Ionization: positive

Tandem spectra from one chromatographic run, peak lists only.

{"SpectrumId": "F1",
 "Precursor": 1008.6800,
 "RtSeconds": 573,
 "data": [[86.1024, 31], [185.1725, 17], [199.1873, 53], [201.1304, 34], [227.1820, 79], [229.1266, 23], [324.2267, 62], [328.1970, 35], [329.1899, 17], [342.2301, 100], [395.2779, 20], [437.3170, 48], [441.2859, 54], [455.3260, 77]]}

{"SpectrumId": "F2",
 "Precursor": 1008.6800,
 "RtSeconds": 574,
 "data": [[86.0998, 49], [199.1874, 58], [201.1304, 53], [227.1846, 77], [229.1270, 27], [245.1922, 26], [324.2241, 100], [328.1979, 45], [342.2346, 97], [437.3141, 28], [441.2836, 58], [455.3206, 77], [568.4088, 33], [685.4665, 27]]}

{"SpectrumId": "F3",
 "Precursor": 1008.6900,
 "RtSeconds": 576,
 "data": [[86.0992, 43], [199.1885, 65], [201.1303, 28], [227.1822, 93], [229.1263, 33], [324.2255, 95], [328.1954, 55], [342.2288, 100], [395.2750, 21], [437.3112, 55], [441.2820, 49], [455.3225, 77], [568.4056, 31], [685.4657, 32]]}

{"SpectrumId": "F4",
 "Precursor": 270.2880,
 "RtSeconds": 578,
 "data": [[88.0784, 6], [102.0923, 30], [116.1136, 16], [130.1265, 12], [142.9715, 6], [144.1396, 6], [145.0823, 10], [148.0928, 11], [151.0752, 10], [203.0800, 14], [204.0904, 40], [231.0825, 6], [232.0822, 16], [270.2877, 100]]}

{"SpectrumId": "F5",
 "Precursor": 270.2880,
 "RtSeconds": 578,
 "data": [[102.0971, 15], [116.1143, 17], [124.0864, 11], [127.0563, 6], [129.0712, 6], [144.1415, 15], [167.0928, 6], [175.0624, 11], [175.1243, 7], [176.0720, 15], [204.0822, 10], [232.0840, 8], [254.2926, 6], [270.2886, 100]]}

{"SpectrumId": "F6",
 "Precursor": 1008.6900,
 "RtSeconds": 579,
 "data": [[86.1014, 69], [199.1867, 48], [201.1295, 51], [227.1828, 99], [245.1969, 35], [324.2249, 100], [328.1962, 96], [342.2168, 40], [342.2383, 83], [437.3197, 53], [441.2809, 61], [455.3171, 62], [568.4171, 53], [685.4572, 42]]}

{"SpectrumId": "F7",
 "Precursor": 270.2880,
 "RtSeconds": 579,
 "data": [[91.0635, 8], [102.0953, 100], [114.0974, 18], [114.1316, 9], [116.1141, 53], [130.1287, 15], [148.0912, 8], [172.1743, 14], [173.0666, 9], [173.1040, 10], [187.1815, 8], [188.9904, 9], [232.1030, 7], [270.2887, 81]]}

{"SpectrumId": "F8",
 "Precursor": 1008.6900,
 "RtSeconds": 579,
 "data": [[86.0990, 24], [199.1866, 36], [201.1316, 53], [227.1839, 45], [229.1250, 26], [324.2243, 67], [328.1981, 31], [342.2047, 28], [342.2347, 100], [413.2918, 23], [437.3059, 33], [441.2876, 47], [455.3262, 72], [568.4134, 23]]}

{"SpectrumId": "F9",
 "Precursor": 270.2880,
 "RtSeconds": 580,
 "data": [[102.0971, 19], [114.0949, 7], [115.0630, 4], [116.1152, 8], [118.1057, 5], [128.9119, 5], [136.0885, 5], [176.0678, 18], [177.0762, 5], [182.1093, 4], [204.0816, 7], [230.1432, 10], [266.0905, 6], [270.2854, 100]]}

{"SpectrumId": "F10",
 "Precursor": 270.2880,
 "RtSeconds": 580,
 "data": [[84.0851, 7], [84.0937, 8], [86.0626, 20], [88.0782, 12], [100.0844, 7], [102.0989, 17], [116.1094, 12], [130.1298, 22], [132.9178, 7], [144.1434, 9], [230.1367, 7], [254.1484, 8], [265.2279, 28], [270.2884, 100]]}

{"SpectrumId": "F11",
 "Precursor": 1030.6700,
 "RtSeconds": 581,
 "data": [[391.2776, 4], [594.3581, 2], [595.3696, 2], [639.5974, 1], [707.4445, 13], [708.4431, 2], [714.4897, 5], [779.4614, 2], [786.4861, 6], [787.4811, 2], [805.4884, 2], [917.5666, 11], [918.5804, 3], [1030.6676, 100]]}

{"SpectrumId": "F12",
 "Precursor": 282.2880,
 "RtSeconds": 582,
 "data": [[69.0749, 41], [77.0451, 23], [79.0557, 51], [81.0739, 40], [83.0896, 42], [86.0656, 20], [91.0580, 31], [93.0748, 49], [95.0899, 70], [97.0680, 100], [97.1069, 30], [107.0929, 22], [111.0801, 18], [149.1396, 26]]}

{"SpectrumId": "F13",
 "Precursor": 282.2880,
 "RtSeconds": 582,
 "data": [[55.0592, 22], [69.0745, 40], [77.0420, 36], [79.0569, 48], [81.0721, 29], [83.0896, 64], [86.0646, 50], [91.0618, 24], [93.0751, 100], [97.0696, 53], [97.1060, 30], [100.0830, 34], [107.0900, 44], [135.1216, 28]]}

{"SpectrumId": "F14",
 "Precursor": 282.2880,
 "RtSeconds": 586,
 "data": [[72.0487, 84], [79.0581, 100], [81.0754, 34], [83.0874, 58], [91.0578, 72], [93.0730, 42], [97.0705, 50], [97.1015, 25], [100.0792, 29], [105.0729, 25], [107.0855, 32], [114.0861, 37], [121.1115, 30], [133.0202, 26]]}

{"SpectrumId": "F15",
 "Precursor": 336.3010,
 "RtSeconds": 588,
 "data": [[72.0464, 42], [79.0589, 30], [81.0731, 51], [91.0563, 49], [93.0741, 44], [94.0757, 23], [95.0899, 37], [97.0674, 29], [105.0748, 42], [107.0868, 55], [109.0644, 24], [109.1045, 21], [151.1519, 23], [165.1347, 100]]}

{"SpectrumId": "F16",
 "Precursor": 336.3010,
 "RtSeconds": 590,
 "data": [[67.0569, 44], [72.0479, 100], [81.0745, 38], [91.0596, 30], [93.0731, 63], [95.0515, 29], [95.0900, 84], [105.0734, 32], [107.0891, 42], [109.0686, 68], [109.1076, 82], [114.0979, 53], [133.1076, 32], [165.1326, 100]]}

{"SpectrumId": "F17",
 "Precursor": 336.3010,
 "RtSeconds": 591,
 "data": [[72.0461, 100], [77.0421, 22], [79.0579, 28], [81.0736, 99], [91.0574, 36], [93.0720, 37], [95.0549, 25], [95.0863, 98], [105.0699, 23], [109.0689, 30], [109.1058, 29], [114.0883, 23], [117.0765, 22], [165.1324, 80]]}

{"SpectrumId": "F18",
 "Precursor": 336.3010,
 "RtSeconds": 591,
 "data": [[69.0738, 31], [72.0483, 28], [81.0752, 48], [83.0852, 22], [91.0565, 42], [93.0724, 22], [95.0898, 100], [97.1022, 22], [99.0839, 19], [100.1181, 21], [107.0875, 28], [109.0695, 33], [109.1067, 29], [276.9174, 39]]}

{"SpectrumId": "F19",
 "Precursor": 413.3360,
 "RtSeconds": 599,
 "data": [[59.0309, 3], [88.0244, 4], [102.0445, 3], [113.0806, 3], [116.0557, 13], [154.0892, 4], [182.0015, 3], [272.0124, 3], [286.0237, 4], [307.0045, 5], [318.7883, 3], [336.8427, 3], [385.3549, 6], [413.3345, 100]]}

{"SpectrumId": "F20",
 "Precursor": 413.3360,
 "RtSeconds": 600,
 "data": [[59.9956, 6], [88.0275, 5], [109.1009, 4], [116.0591, 20], [119.0928, 4], [128.0692, 4], [179.0832, 4], [182.0624, 4], [185.9986, 5], [201.1409, 7], [263.9962, 5], [379.2337, 4], [405.4794, 5], [413.3357, 100]]}

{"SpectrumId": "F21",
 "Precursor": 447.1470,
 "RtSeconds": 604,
 "data": [[119.0870, 9], [167.0672, 10], [196.1401, 9], [251.9584, 10], [291.9779, 20], [292.9835, 31], [293.9883, 12], [305.9957, 28], [334.0170, 22], [390.0858, 100], [391.0944, 17], [406.1291, 30], [407.1103, 15], [413.1595, 17]]}

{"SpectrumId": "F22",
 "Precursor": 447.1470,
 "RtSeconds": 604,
 "data": [[105.0743, 12], [145.1052, 17], [224.9673, 13], [292.9806, 65], [305.9919, 26], [320.0057, 22], [334.0185, 22], [348.0417, 30], [364.1018, 20], [390.0849, 100], [391.0947, 15], [392.0836, 18], [406.1157, 28], [413.1665, 12]]}

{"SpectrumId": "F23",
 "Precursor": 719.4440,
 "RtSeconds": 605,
 "data": [[210.0521, 1], [239.2376, 1], [253.1769, 1], [267.1602, 1], [270.2957, 2], [285.1468, 1], [319.1729, 1], [370.2051, 3], [372.2095, 1], [399.1680, 1], [441.2523, 4], [442.2702, 1], [685.0529, 1], [719.4460, 100]]}

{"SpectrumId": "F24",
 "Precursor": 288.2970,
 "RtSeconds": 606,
 "data": [[70.0689, 6], [71.0622, 6], [72.0815, 19], [83.0838, 7], [86.0620, 7], [88.0786, 100], [88.1123, 6], [89.0820, 12], [95.0914, 13], [106.0877, 19], [122.0468, 5], [205.1069, 6], [270.3023, 9], [288.2947, 23]]}

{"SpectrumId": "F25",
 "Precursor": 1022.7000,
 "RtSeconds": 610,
 "data": [[86.0997, 47], [199.1877, 96], [201.1293, 37], [227.1838, 88], [229.1253, 37], [328.1967, 76], [338.2422, 100], [342.2115, 57], [356.2531, 87], [441.2822, 89], [451.3244, 65], [469.3380, 61], [582.4262, 43], [685.4578, 38]]}

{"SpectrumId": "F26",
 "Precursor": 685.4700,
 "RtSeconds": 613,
 "data": [[86.1003, 53], [149.0540, 13], [183.1194, 19], [199.1854, 100], [201.1297, 62], [215.1196, 13], [222.0740, 21], [227.1862, 36], [228.1854, 20], [245.1973, 13], [297.2067, 18], [308.2239, 13], [328.1923, 26], [342.2146, 16]]}

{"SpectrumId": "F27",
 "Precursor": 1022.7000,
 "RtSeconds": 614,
 "data": [[86.1008, 40], [199.1874, 57], [201.1306, 40], [227.1830, 81], [229.1258, 32], [328.1959, 56], [338.2423, 100], [342.2123, 42], [356.2525, 81], [441.2822, 67], [451.3286, 51], [469.3397, 71], [582.4277, 37], [685.4680, 44]]}

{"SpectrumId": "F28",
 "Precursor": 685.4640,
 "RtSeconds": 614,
 "data": [[86.0998, 79], [86.1167, 13], [121.0160, 13], [185.1737, 11], [199.1869, 100], [201.1283, 39], [227.1741, 57], [229.1251, 19], [267.2439, 12], [296.9801, 10], [328.1945, 65], [432.1201, 12], [509.3443, 13], [669.5286, 23]]}

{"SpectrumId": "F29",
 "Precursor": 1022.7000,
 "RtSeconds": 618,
 "data": [[86.0990, 63], [199.1884, 58], [201.1292, 58], [227.1833, 100], [229.1246, 28], [328.1947, 58], [338.2421, 90], [356.2523, 79], [395.2744, 29], [441.2838, 66], [451.3279, 54], [469.3380, 57], [582.4239, 41], [685.4619, 44]]}

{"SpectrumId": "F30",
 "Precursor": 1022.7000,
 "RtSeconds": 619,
 "data": [[86.1005, 48], [199.1879, 57], [201.1299, 26], [227.1814, 80], [229.1249, 36], [245.1955, 27], [328.1974, 54], [338.2400, 100], [342.2126, 46], [356.2543, 65], [441.2808, 72], [451.3218, 33], [469.3425, 38], [685.4650, 44]]}
